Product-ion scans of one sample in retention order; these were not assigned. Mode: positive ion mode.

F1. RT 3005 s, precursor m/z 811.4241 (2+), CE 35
666.276: 10, 679.792: 6, 680.463: 41, 722.899: 13, 737.018: 100, 788.486: 21, 793.712: 7, 1165.486: 15, 1166.471: 6, 1222.613: 5

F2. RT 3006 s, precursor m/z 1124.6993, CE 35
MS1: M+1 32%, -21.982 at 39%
995.603: 7, 1038.531: 4, 1065.709: 30, 1066.607: 100, 1105.795: 5, 1106.620: 26

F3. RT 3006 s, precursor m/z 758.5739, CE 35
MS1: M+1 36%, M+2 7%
478.523: 100, 495.784: 26, 496.458: 66, 502.206: 58, 520.347: 36, 573.471: 60, 584.577: 27, 598.672: 29, 617.374: 86, 745.805: 50

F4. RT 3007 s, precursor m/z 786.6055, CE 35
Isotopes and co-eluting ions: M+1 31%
504.312: 47, 522.429: 21, 524.340: 17, 553.625: 100, 563.607: 12, 575.626: 39, 601.433: 20, 645.480: 24, 741.766: 17, 768.396: 36

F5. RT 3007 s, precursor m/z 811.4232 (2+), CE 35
666.292: 11, 680.218: 39, 680.958: 12, 722.773: 11, 736.813: 100, 737.545: 20, 788.506: 20, 793.615: 10, 1164.557: 9, 1165.540: 17

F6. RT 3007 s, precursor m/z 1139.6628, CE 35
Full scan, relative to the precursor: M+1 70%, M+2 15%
1081.498: 100, 1082.519: 5, 1121.521: 41

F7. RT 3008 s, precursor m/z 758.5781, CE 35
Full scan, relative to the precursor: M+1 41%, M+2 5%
319.223: 11, 478.285: 24, 479.363: 19, 496.280: 23, 502.420: 100, 520.242: 11, 573.526: 48, 617.651: 16, 660.608: 7, 679.350: 11

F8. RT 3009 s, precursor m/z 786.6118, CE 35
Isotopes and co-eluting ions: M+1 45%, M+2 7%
502.334: 12, 504.393: 15, 548.244: 15, 553.882: 100, 558.658: 11, 575.328: 13, 603.332: 10, 645.500: 33, 767.903: 11, 769.461: 9

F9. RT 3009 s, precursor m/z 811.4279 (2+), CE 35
666.141: 12, 680.243: 59, 680.978: 17, 722.727: 14, 736.781: 100, 737.485: 31, 788.481: 28, 1066.421: 10, 1164.499: 11, 1165.555: 20

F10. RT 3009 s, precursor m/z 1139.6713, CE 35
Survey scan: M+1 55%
1081.481: 100, 1121.604: 39

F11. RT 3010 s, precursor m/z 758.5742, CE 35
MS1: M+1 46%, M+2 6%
478.343: 84, 496.273: 31, 502.491: 100, 573.176: 23, 575.746: 22, 587.280: 16, 599.322: 14, 617.469: 39, 736.833: 32, 740.480: 29

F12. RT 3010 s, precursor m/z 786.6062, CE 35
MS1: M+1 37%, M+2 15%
502.412: 19, 504.442: 52, 506.425: 10, 522.257: 20, 553.505: 88, 554.271: 100, 575.584: 21, 601.287: 7, 645.207: 39, 768.476: 8

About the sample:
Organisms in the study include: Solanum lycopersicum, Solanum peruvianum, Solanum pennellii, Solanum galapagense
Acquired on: LTQ-FT (Thermo Fisher Scientific)
This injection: organism: Solanum lycopersicum; tissue: fruit; cultivar: Micro-Tom
Project: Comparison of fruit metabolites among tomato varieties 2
